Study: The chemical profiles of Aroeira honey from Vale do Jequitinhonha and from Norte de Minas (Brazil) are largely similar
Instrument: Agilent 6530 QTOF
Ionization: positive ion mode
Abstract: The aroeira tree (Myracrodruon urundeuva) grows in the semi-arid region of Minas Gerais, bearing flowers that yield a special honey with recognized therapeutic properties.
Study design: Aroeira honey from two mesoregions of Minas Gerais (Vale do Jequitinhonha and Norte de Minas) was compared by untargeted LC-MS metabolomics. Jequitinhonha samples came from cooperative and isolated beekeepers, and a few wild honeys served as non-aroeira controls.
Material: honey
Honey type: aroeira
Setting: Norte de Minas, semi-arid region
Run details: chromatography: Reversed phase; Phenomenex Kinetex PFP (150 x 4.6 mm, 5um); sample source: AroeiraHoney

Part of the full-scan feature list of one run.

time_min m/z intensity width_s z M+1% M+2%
3.88 309.122 1.3e3 6 - - -
3.88 196.951 1.2e3 5 - - -
3.89 152.071 2.1e3 11 - - -
3.91 277.116 1.7e3 11 - - -
3.91 109.944 1.5e3 11 - - -
3.91 125.928 1.4e3 2 - - -
3.91 110.956 1.1e3 11 - - -
3.92 122.097 2.1e3 3 - - -
3.92 122.967 1.6e3 32 - - -
3.92 441.297 1.3e3 15 - - -
3.92 297.242 1.2e3 6 - - -
3.93 431.070 1.5e3 32 - - -
3.94 113.035 3.6e3 10 - - -
3.94 291.102 1.3e3 9 - - -
3.94 361.110 1.1e3 10 - - -
3.95 130.050 2.2e3 9 - - -
3.95 160.111 1.1e3 34 - - -
3.95 179.068 1.1e3 4 - - -
3.96 383.080 1.2e3 4 - - -
3.96 441.802 1.2e3 21 - - -
3.97 297.239 1.5e3 5 - - -
3.97 186.115 1.3e3 4 - - -
3.97 309.126 1.3e3 15 - - -
3.97 137.046 3.1e3 7 - - -
3.97 141.002 1.8e3 19 - - -
3.97 112.995 1.2e3 6 - - -
3.98 140.107 3.1e3 11 - - -
3.98 145.049 1.7e3 13 - - -
3.98 144.066 1.4e3 12 - - -
3.98 312.234 1.3e3 7 - - -
3.99 159.026 2.2e3 7 - - -
3.99 301.091 1.1e3 12 - - -
4.00 114.063 1.6e3 5 - - -
4.01 107.070 1.1e3 15 - - -
4.01 280.092 1.1e3 11 - - -
4.02 324.156 2.1e3 20 - - -
4.02 126.971 1.5e3 6 - - -
4.02 144.102 1.4e3 8 - - -
4.02 145.051 1.1e3 5 - - -
4.02 140.957 2.1e3 40 - - -
4.02 144.982 1.1e3 10 - - -
4.04 114.055 1.3e3 4 - - -
4.05 381.098 3.2e3 3 - - -
4.06 102.128 1.1e3 21 - - -
4.08 100.957 1.2e3 8 - - -
4.09 270.968 1.4e3 8 - - -
4.09 145.049 1.2e3 16 - - -
4.10 332.988 2.7e3 59 - - -
4.10 382.149 1.9e3 38 - - -
4.10 112.999 1.3e3 17 - - -
4.11 330.088 1.2e3 8 - - -
4.11 112.050 1.2e3 8 - - -
4.11 258.133 1.1e3 5 - - -
4.12 301.192 1.5e3 3 - - -
4.12 149.061 1.4e3 6 - - -
4.12 345.058 1.4e3 8 - - -
4.12 137.964 1.3e3 15 - - -
4.13 161.059 1.6e3 32 - - -
4.13 167.034 1.3e3 22 - - -
4.13 162.962 2.2e3 10 - - -
4.13 114.066 1.8e3 40 - - -
4.13 140.987 1.6e3 14 - - -
4.13 254.995 1.1e3 11 - - -
4.14 265.023 2.0e3 7 - - -
4.14 100.933 1.9e3 7 - - -
4.14 415.078 1.7e3 24 - - -
4.15 180.974 1.8e3 17 - - -
4.15 286.962 1.3e3 18 - - -
4.16 164.999 2.3e3 9 - - -
4.16 161.040 1.6e3 13 - - -
4.17 129.022 2.4e3 13 - - -
4.17 187.018 1.2e3 28 - - -
4.17 527.155 1.2e3 5 - - -
4.17 143.030 1.2e3 8 - - -
4.17 309.120 1.1e3 6 - - -
4.18 113.035 4.2e3 7 - - -
4.18 170.995 1.5e3 6 - - -
4.18 159.050 1.1e3 12 - - -
4.18 409.113 1.1e3 8 - - -
4.18 353.302 1.4e3 7 - - -
4.18 267.059 1.2e3 6 - - -
4.19 215.140 3.9e3 17 - - -
4.19 133.048 1.6e3 14 - - -
4.19 189.044 1.5e3 10 - - -
4.20 227.000 2.9e3 11 - - -
4.20 111.011 1.4e3 15 - - -
4.21 254.958 1.3e3 12 - - -
4.21 142.995 1.2e3 9 - - -
4.21 437.127 1.2e3 11 - - -
4.21 163.000 1.1e3 7 - - -
4.22 247.049 3.4e3 6 - - -
4.22 337.046 2.4e3 10 - - -
4.22 126.949 2.1e3 15 - - -
4.22 353.038 1.8e3 5 - - -
4.22 211.022 1.5e3 13 - - -
4.22 217.001 1.2e3 7 - - -
4.22 152.985 1.2e3 8 - - -
4.23 144.998 1.5e3 4 - - -
4.24 156.981 4.1e3 9 - - -
4.26 329.173 2.1e3 13 - - -
